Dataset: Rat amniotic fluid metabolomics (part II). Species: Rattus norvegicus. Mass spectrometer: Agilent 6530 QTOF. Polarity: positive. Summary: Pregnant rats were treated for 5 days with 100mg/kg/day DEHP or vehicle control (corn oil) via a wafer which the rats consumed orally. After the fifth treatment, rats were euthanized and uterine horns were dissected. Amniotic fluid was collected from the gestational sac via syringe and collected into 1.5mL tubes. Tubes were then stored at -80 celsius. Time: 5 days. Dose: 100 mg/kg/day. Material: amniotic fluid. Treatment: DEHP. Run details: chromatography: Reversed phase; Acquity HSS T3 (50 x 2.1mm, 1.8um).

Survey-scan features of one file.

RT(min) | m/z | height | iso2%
20.56 | 322.271 | 2.3e3 | -
20.59 | 140.962 | 2.7e3 | -
20.59 | 173.971 | 1.9e3 | -
20.67 | 200.083 | 4.2e3 | -
20.67 | 139.973 | 2.0e3 | -
20.67 | 273.182 | 2.0e3 | -
20.67 | 57.070 | 7.5e3 | -
20.67 | 363.112 | 5.4e3 | -
20.67 | 179.571 | 2.7e3 | -
20.67 | 317.119 | 1.9e3 | -
20.68 | 149.022 | 9.6e3 | -
20.68 | 579.292 | 7.8e3 | -
20.68 | 302.071 | 3.0e3 | -
20.68 | 324.219 | 2.8e3 | -
20.68 | 156.990 | 2.5e3 | -
20.68 | 249.180 | 2.5e3 | -
20.69 | 249.184 | 2.0e3 | -
20.73 | 267.176 | 6.8e3 | -
20.73 | 194.117 | 3.1e3 | -
20.76 | 313.144 | 1.0e4 | -
20.76 | 91.055 | 4.9e3 | -
20.76 | 351.104 | 2.9e3 | -
20.77 | 339.251 | 2.6e3 | -
20.80 | 295.222 | 2.1e3 | -
20.81 | 269.209 | 3.4e3 | -
20.82 | 142.976 | 4.1e3 | -
20.83 | 317.116 | 2.4e3 | -
20.84 | 149.023 | 1.1e4 | -
20.84 | 579.294 | 1.1e4 | -
20.84 | 179.571 | 7.6e3 | -
20.84 | 363.113 | 6.2e3 | -
20.84 | 280.162 | 5.1e3 | -
20.85 | 200.083 | 5.5e3 | -
20.85 | 324.219 | 3.0e3 | -
20.85 | 261.045 | 2.1e3 | -
20.87 | 144.983 | 3.4e3 | -
20.91 | 152.948 | 2.4e3 | -
20.92 | 117.958 | 1.9e3 | -
20.94 | 144.981 | 3.3e3 | -
20.94 | 683.318 | 2.7e3 | 17
20.95 | 194.118 | 3.2e3 | -
20.96 | 140.069 | 2.2e3 | -
20.96 | 309.226 | 2.2e3 | -
20.96 | 235.167 | 2.0e3 | -
20.96 | 139.972 | 2.0e3 | -
20.97 | 284.332 | 3.4e3 | -
20.97 | 302.305 | 6.0e3 | -
20.97 | 311.218 | 2.5e3 | -
21.02 | 326.376 | 2.1e3 | -
21.02 | 295.177 | 6.0e3 | -
21.02 | 273.184 | 1.9e3 | -
21.03 | 424.343 | 2.9e3 | -
21.05 | 343.332 | 2.5e3 | -
21.07 | 142.030 | 2.6e3 | -
21.07 | 339.250 | 2.2e3 | -
21.09 | 266.145 | 3.2e3 | -
21.09 | 448.343 | 2.7e3 | -
21.09 | 281.217 | 2.2e3 | -
21.09 | 263.197 | 2.0e3 | -
21.11 | 389.195 | 4.2e3 | -
21.11 | 505.275 | 2.5e3 | -
21.12 | 253.214 | 3.9e3 | -
21.13 | 175.604 | 2.2e3 | -
21.15 | 291.195 | 2.4e3 | -
21.17 | 335.238 | 1.9e3 | -
21.19 | 339.250 | 9.2e3 | -
21.19 | 355.228 | 5.1e3 | -
21.19 | 178.115 | 3.7e3 | -
21.19 | 198.624 | 3.7e3 | -
21.20 | 269.209 | 8.6e3 | -
21.20 | 351.244 | 2.1e3 | -
21.20 | 265.183 | 2.0e3 | -
21.20 | 286.309 | 2.0e3 | -
21.21 | 241.216 | 2.6e3 | -
21.21 | 112.987 | 1.9e3 | -
21.21 | 185.108 | 1.9e3 | -
21.21 | 139.980 | 1.9e3 | -
21.22 | 402.358 | 8.3e3 | -
21.22 | 139.974 | 2.1e3 | -
21.22 | 583.256 | 3.9e3 | -
21.22 | 613.269 | 2.2e3 | -
21.24 | 393.308 | 6.6e3 | -
21.24 | 142.980 | 4.0e3 | -
21.24 | 185.113 | 2.0e3 | -
21.25 | 371.327 | 7.0e3 | -
21.26 | 353.237 | 3.0e3 | -
21.27 | 143.993 | 1.1e4 | -
21.27 | 188.918 | 2.4e3 | -
21.28 | 129.980 | 1.1e4 | -
21.28 | 143.029 | 2.5e3 | -
21.29 | 117.958 | 1.9e3 | -
21.31 | 355.246 | 2.5e3 | -
21.32 | 468.308 | 1.2e4 | -
21.32 | 253.632 | 1.0e4 | -
21.32 | 400.341 | 8.3e3 | -
21.32 | 490.291 | 4.7e3 | -
21.32 | 469.308 | 3.4e3 | -
21.32 | 156.987 | 2.7e3 | -
21.32 | 351.248 | 2.3e3 | -
21.32 | 338.264 | 5.8e3 | -
21.32 | 339.257 | 2.9e3 | -
21.32 | 168.016 | 2.6e3 | -
21.33 | 279.213 | 2.0e3 | -
21.34 | 309.232 | 3.3e3 | -
21.36 | 249.180 | 3.1e3 | -
21.37 | 311.195 | 5.1e3 | -
21.37 | 305.242 | 4.4e3 | -
21.37 | 247.226 | 6.1e3 | -
21.37 | 255.231 | 5.3e3 | -
21.37 | 115.958 | 5.2e3 | -
21.37 | 352.221 | 1.9e3 | -
21.37 | 367.236 | 1.9e3 | -
21.38 | 313.231 | 3.3e3 | -
21.38 | 279.224 | 2.4e3 | -
21.38 | 143.090 | 2.3e3 | -
21.38 | 265.631 | 1.9e3 | -
21.39 | 369.245 | 2.9e3 | -
21.39 | 152.947 | 2.7e3 | -
21.39 | 492.307 | 2.0e3 | -
21.40 | 281.224 | 2.1e3 | -
21.40 | 230.593 | 2.1e3 | -
21.41 | 233.189 | 2.1e3 | -
21.41 | 283.234 | 2.1e3 | -
21.42 | 382.441 | 2.9e3 | -
21.42 | 157.576 | 2.5e3 | -
21.42 | 88.953 | 4.5e3 | -
21.42 | 312.326 | 3.3e3 | -
21.42 | 309.237 | 3.2e3 | -
21.42 | 335.239 | 2.7e3 | -
21.42 | 139.977 | 2.0e3 | -
21.42 | 133.974 | 1.9e3 | -
21.43 | 319.225 | 6.3e3 | -
21.43 | 399.251 | 3.5e3 | -
21.43 | 337.108 | 2.0e3 | -
21.44 | 339.247 | 2.2e3 | -
21.44 | 174.959 | 2.2e3 | -
21.44 | 360.359 | 1.9e3 | -
21.45 | 398.363 | 1.1e4 | -
21.45 | 295.219 | 9.0e3 | -
21.45 | 355.246 | 2.3e3 | -
21.46 | 92.474 | 2.0e3 | -
21.46 | 367.244 | 2.0e3 | -
21.47 | 317.209 | 3.2e3 | -
21.47 | 343.224 | 4.2e3 | -
21.47 | 568.326 | 2.1e3 | -
21.47 | 631.275 | 2.1e3 | -
21.47 | 225.581 | 1.9e3 | -
21.48 | 583.255 | 1.1e4 | 8
21.48 | 293.209 | 1.1e4 | -
21.48 | 645.292 | 6.9e3 | -
21.48 | 613.268 | 4.0e3 | -
21.48 | 349.235 | 3.4e3 | -
21.48 | 185.112 | 2.6e3 | -
21.48 | 581.243 | 1.9e3 | -
21.49 | 214.918 | 4.4e3 | -
21.49 | 592.327 | 2.1e3 | -
21.50 | 426.358 | 6.8e3 | -
21.50 | 338.236 | 2.4e3 | -
21.51 | 281.231 | 2.6e3 | -
21.52 | 186.596 | 3.0e3 | -
21.52 | 413.198 | 2.8e3 | -
21.52 | 324.256 | 2.0e3 | -
21.52 | 139.977 | 2.0e3 | -
21.52 | 310.238 | 3.7e3 | -
21.52 | 317.205 | 2.9e3 | -
21.52 | 353.254 | 2.2e3 | -
21.53 | 143.031 | 2.2e3 | -
21.54 | 284.238 | 3.0e3 | -
21.55 | 368.352 | 3.8e3 | -
21.55 | 307.244 | 2.0e3 | -
21.56 | 263.198 | 3.7e3 | -
21.57 | 295.608 | 6.2e3 | -
21.57 | 552.262 | 5.9e3 | -
21.57 | 104.107 | 5.0e3 | -
21.57 | 487.284 | 4.0e3 | -
21.57 | 283.135 | 3.6e3 | -
21.57 | 316.164 | 3.5e3 | -
21.57 | 558.279 | 3.2e3 | -
21.57 | 255.628 | 2.8e3 | -
21.57 | 262.619 | 2.8e3 | -
21.57 | 386.361 | 2.2e3 | -
21.57 | 284.129 | 2.0e3 | -
21.58 | 261.619 | 2.2e3 | -
21.58 | 355.252 | 2.1e3 | -
21.58 | 492.305 | 5.7e3 | -
21.59 | 265.632 | 5.2e3 | -
21.59 | 514.291 | 2.5e3 | -
21.59 | 447.357 | 1.9e3 | -
21.60 | 542.323 | 2.8e3 | -
21.60 | 540.307 | 2.2e3 | -
21.61 | 278.639 | 4.9e3 | -
21.61 | 518.324 | 4.3e3 | -
21.62 | 295.221 | 7.5e3 | -
21.62 | 335.246 | 3.9e3 | -
21.62 | 317.208 | 2.4e3 | -
21.63 | 322.269 | 6.8e3 | -
21.63 | 142.984 | 5.0e3 | -
21.63 | 156.986 | 2.6e3 | -
21.63 | 96.965 | 2.1e3 | -
21.63 | 158.011 | 6.7e3 | -
